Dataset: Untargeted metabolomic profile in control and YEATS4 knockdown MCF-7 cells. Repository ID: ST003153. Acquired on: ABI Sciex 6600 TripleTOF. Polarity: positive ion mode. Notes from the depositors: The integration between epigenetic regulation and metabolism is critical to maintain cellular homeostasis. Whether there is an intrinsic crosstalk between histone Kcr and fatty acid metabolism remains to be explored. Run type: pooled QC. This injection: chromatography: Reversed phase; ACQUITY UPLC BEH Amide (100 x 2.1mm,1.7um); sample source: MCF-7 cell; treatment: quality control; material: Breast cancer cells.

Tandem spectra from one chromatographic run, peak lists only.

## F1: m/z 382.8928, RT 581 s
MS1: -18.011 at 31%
Mass | 183.091 | 287.866 | 122.026 | 133.975 | 137.042 | 154.093 | 161.943 | 163.055 | 171.973 | 182.078 | 183.862 | 184.136 | 186.194 | 187.937 | 192.839 | 196.831 | 204.250 | 204.984 | 226.199 | 247.971 | 250.231 | 254.112 | 258.249 | 259.101 | 264.017 | 267.741 | 274.321 | 276.130 | 278.079 | 283.341 | 292.046 | 299.332 | 304.902 | 305.673 | 306.902 | 320.138
Height | 100 | 100 | 50 | 50 | 50 | 50 | 50 | 50 | 50 | 50 | 50 | 50 | 50 | 50 | 50 | 50 | 50 | 50 | 50 | 50 | 50 | 50 | 50 | 50 | 50 | 50 | 50 | 50 | 50 | 50 | 50 | 50 | 50 | 50 | 50 | 50

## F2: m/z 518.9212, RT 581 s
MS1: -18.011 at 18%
Mass | 500.909 | 422.924 | 159.071 | 357.073 | 482.891 | 498.293 | 518.925 | 160.074 | 171.010 | 171.883 | 184.957 | 187.773 | 195.786 | 197.927 | 202.243 | 207.040 | 210.922 | 217.278 | 239.939 | 240.846 | 240.964 | 250.805 | 253.852 | 254.132 | 254.959 | 258.030 | 265.203 | 267.175 | 413.709 | 415.039 | 419.037 | 423.370 | 424.044 | 429.962 | 430.452 | 433.961
Height | 100 | 93 | 37 | 37 | 37 | 37 | 37 | 19 | 19 | 19 | 19 | 19 | 19 | 19 | 19 | 19 | 19 | 19 | 19 | 19 | 19 | 19 | 19 | 19 | 19 | 19 | 19 | 19 | 19 | 19 | 19 | 19 | 19 | 19 | 19 | 19

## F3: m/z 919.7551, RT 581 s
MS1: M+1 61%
Mass | 919.755 | 180.823 | 215.779 | 267.003 | 384.402 | 450.949 | 618.418 | 832.558 | 197.021 | 201.169 | 203.949 | 204.104 | 206.918 | 208.957 | 209.221 | 242.745 | 253.740 | 257.290 | 258.278 | 263.894 | 279.033 | 286.315 | 454.130 | 455.959 | 459.561 | 461.195 | 463.092 | 465.027 | 474.690 | 500.667 | 503.328 | 504.322 | 504.691 | 621.298 | 621.550 | 626.592
Height | 100 | 22 | 22 | 22 | 22 | 22 | 22 | 22 | 11 | 11 | 11 | 11 | 11 | 11 | 11 | 11 | 11 | 11 | 11 | 11 | 11 | 11 | 11 | 11 | 11 | 11 | 11 | 11 | 11 | 11 | 11 | 11 | 11 | 11 | 11 | 11

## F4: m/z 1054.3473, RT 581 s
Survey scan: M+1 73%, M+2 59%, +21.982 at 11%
Mass | 64.002 | 251.290 | 281.058 | 355.082 | 417.905 | 537.832 | 543.311 | 594.385 | 919.802 | 1036.816 | 1037.332 | 479.229 | 479.534 | 481.055 | 486.096 | 491.913 | 492.977 | 495.498 | 499.530 | 501.403 | 503.117 | 503.858 | 506.404 | 508.956 | 513.834 | 514.134 | 517.408 | 522.234 | 524.179 | 524.867 | 525.599 | 526.198 | 526.388 | 526.782 | 528.073 | 529.265
Height | 100 | 100 | 100 | 100 | 100 | 100 | 100 | 100 | 100 | 100 | 100 | 50 | 50 | 50 | 50 | 50 | 50 | 50 | 50 | 50 | 50 | 50 | 50 | 50 | 50 | 50 | 50 | 50 | 50 | 50 | 50 | 50 | 50 | 50 | 50 | 50

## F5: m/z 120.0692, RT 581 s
Mass | 58.067 | 74.064 | 56.053 | 103.056 | 41.985 | 51.010 | 59.076 | 65.073 | 82.027 | 105.935 | 41.041 | 43.017 | 45.068 | 48.077 | 50.011 | 53.929 | 57.037 | 61.015 | 64.026 | 66.022 | 68.021 | 69.030 | 70.895 | 72.003 | 72.952 | 77.035 | 78.876 | 84.958 | 86.050 | 87.876 | 96.019 | 96.929 | 98.930 | 100.871 | 102.042 | 105.052
Height | 100 | 75 | 50 | 50 | 25 | 25 | 25 | 25 | 25 | 25 | 21 | 21 | 21 | 21 | 21 | 21 | 21 | 21 | 21 | 21 | 21 | 21 | 21 | 21 | 21 | 21 | 21 | 21 | 21 | 21 | 21 | 21 | 21 | 21 | 21 | 21

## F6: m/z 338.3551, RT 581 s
Mass | 154.093 | 46.067 | 52.924 | 56.050 | 58.066 | 80.099 | 95.090 | 97.104 | 109.987 | 121.087 | 149.048 | 152.832 | 169.990 | 183.093 | 204.212 | 228.957 | 232.154 | 238.125 | 273.927 | 274.137 | 275.756 | 319.047 | 205.951 | 206.775 | 207.880 | 231.991 | 233.885 | 234.844 | 235.019 | 236.852 | 237.211 | 237.778 | 237.988 | 240.148 | 240.259 | 240.737
Height | 100 | 50 | 50 | 50 | 50 | 50 | 50 | 50 | 50 | 50 | 50 | 50 | 50 | 50 | 50 | 50 | 50 | 50 | 50 | 50 | 50 | 50 | 43 | 43 | 43 | 43 | 43 | 43 | 43 | 43 | 43 | 43 | 43 | 43 | 43 | 43

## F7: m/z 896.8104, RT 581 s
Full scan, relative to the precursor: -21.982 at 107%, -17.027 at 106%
Mass | 414.676 | 597.514 | 599.546 | 837.760 | 860.736 | 879.777 | 883.917 | 189.900 | 194.817 | 196.124 | 196.900 | 198.133 | 241.267 | 242.815 | 247.831 | 251.288 | 253.749 | 257.860 | 261.827 | 264.819 | 269.948 | 277.973 | 278.205 | 430.889 | 434.892 | 448.178 | 474.782 | 475.410 | 481.003 | 588.329 | 612.512 | 618.212 | 623.002 | 752.695 | 753.115 | 756.130
Height | 100 | 100 | 100 | 100 | 100 | 100 | 100 | 50 | 50 | 50 | 50 | 50 | 50 | 50 | 50 | 50 | 50 | 50 | 50 | 50 | 50 | 50 | 50 | 50 | 50 | 50 | 50 | 50 | 50 | 50 | 50 | 50 | 50 | 50 | 50 | 50

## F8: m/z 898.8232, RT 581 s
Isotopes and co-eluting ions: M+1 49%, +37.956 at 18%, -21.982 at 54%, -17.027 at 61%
Mass | 898.833 | 599.542 | 601.536 | 881.804 | 68.943 | 262.831 | 597.517 | 714.605 | 862.695 | 862.935 | 887.795 | 210.147 | 212.193 | 213.048 | 234.169 | 234.864 | 238.142 | 242.255 | 246.881 | 251.197 | 253.134 | 255.811 | 256.985 | 261.229 | 263.243 | 271.310 | 271.914 | 272.791 | 380.099 | 453.495 | 458.450 | 461.319 | 463.652 | 467.145 | 476.265 | 496.879
Height | 100 | 52 | 39 | 39 | 26 | 26 | 26 | 26 | 26 | 26 | 26 | 13 | 13 | 13 | 13 | 13 | 13 | 13 | 13 | 13 | 13 | 13 | 13 | 13 | 13 | 13 | 13 | 13 | 13 | 13 | 13 | 13 | 13 | 13 | 13 | 13

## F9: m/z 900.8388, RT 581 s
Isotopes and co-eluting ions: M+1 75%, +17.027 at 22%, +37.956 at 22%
Mass | 601.540 | 603.561 | 900.844 | 71.088 | 260.018 | 363.773 | 403.477 | 554.404 | 599.521 | 783.443 | 865.091 | 883.821 | 260.945 | 262.114 | 295.365 | 305.297 | 306.277 | 309.211 | 310.319 | 315.310 | 319.846 | 320.102 | 321.865 | 324.697 | 325.151 | 327.072 | 333.213 | 337.258 | 338.961 | 344.203 | 346.381 | 348.201 | 351.653 | 354.364 | 357.068 | 358.315
Height | 100 | 47 | 47 | 23 | 23 | 23 | 23 | 23 | 23 | 23 | 23 | 23 | 12 | 12 | 12 | 12 | 12 | 12 | 12 | 12 | 12 | 12 | 12 | 12 | 12 | 12 | 12 | 12 | 12 | 12 | 12 | 12 | 12 | 12 | 12 | 12

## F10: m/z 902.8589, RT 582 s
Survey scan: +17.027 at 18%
Mass | 603.575 | 885.815 | 114.938 | 512.258 | 601.553 | 605.562 | 633.633 | 900.819 | 167.133 | 181.783 | 182.935 | 211.077 | 234.253 | 237.113 | 238.038 | 239.887 | 364.806 | 365.275 | 372.290 | 462.805 | 465.133 | 469.039 | 471.129 | 476.096 | 480.907 | 488.503 | 582.358 | 587.814 | 590.523 | 591.599 | 592.611 | 605.693 | 608.193 | 610.465 | 611.567 | 616.079
Height | 100 | 45 | 30 | 30 | 30 | 30 | 30 | 30 | 15 | 15 | 15 | 15 | 15 | 15 | 15 | 15 | 15 | 15 | 15 | 15 | 15 | 15 | 15 | 15 | 15 | 15 | 15 | 15 | 15 | 15 | 15 | 15 | 15 | 15 | 15 | 15

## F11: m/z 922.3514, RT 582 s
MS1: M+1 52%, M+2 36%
Mass | 233.039 | 295.124 | 369.132 | 371.141 | 377.017 | 902.870 | 172.119 | 175.180 | 178.154 | 185.889 | 188.946 | 195.057 | 198.099 | 227.092 | 236.151 | 238.741 | 243.977 | 263.138 | 264.782 | 274.065 | 274.211 | 430.108 | 431.099 | 441.845 | 442.463 | 442.803 | 443.975 | 444.212 | 444.929 | 445.139 | 448.068 | 485.188 | 599.955 | 627.454 | 630.344 | 631.015
Height | 100 | 100 | 100 | 100 | 100 | 100 | 50 | 50 | 50 | 50 | 50 | 50 | 50 | 50 | 50 | 50 | 50 | 50 | 50 | 50 | 50 | 50 | 50 | 50 | 50 | 50 | 50 | 50 | 50 | 50 | 50 | 50 | 50 | 50 | 50 | 50

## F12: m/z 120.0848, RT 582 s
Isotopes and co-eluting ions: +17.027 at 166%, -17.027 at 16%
Mass | 56.050 | 74.063 | 58.068 | 102.094 | 57.036 | 59.074 | 77.041 | 46.030 | 47.918 | 60.983 | 64.076 | 65.045 | 80.901 | 95.022 | 103.062 | 104.846 | 105.113 | 41.041 | 42.032 | 42.922 | 43.989 | 45.037 | 46.948 | 48.056 | 52.053 | 53.040 | 54.909 | 57.916 | 59.986 | 91.054 | 91.901 | 92.051 | 92.887 | 93.008 | 95.885 | 99.977
Height | 100 | 29 | 18 | 18 | 12 | 12 | 12 | 6 | 6 | 6 | 6 | 6 | 6 | 6 | 6 | 6 | 6 | 5 | 5 | 5 | 5 | 5 | 5 | 5 | 5 | 5 | 5 | 5 | 5 | 5 | 5 | 5 | 5 | 5 | 5 | 5
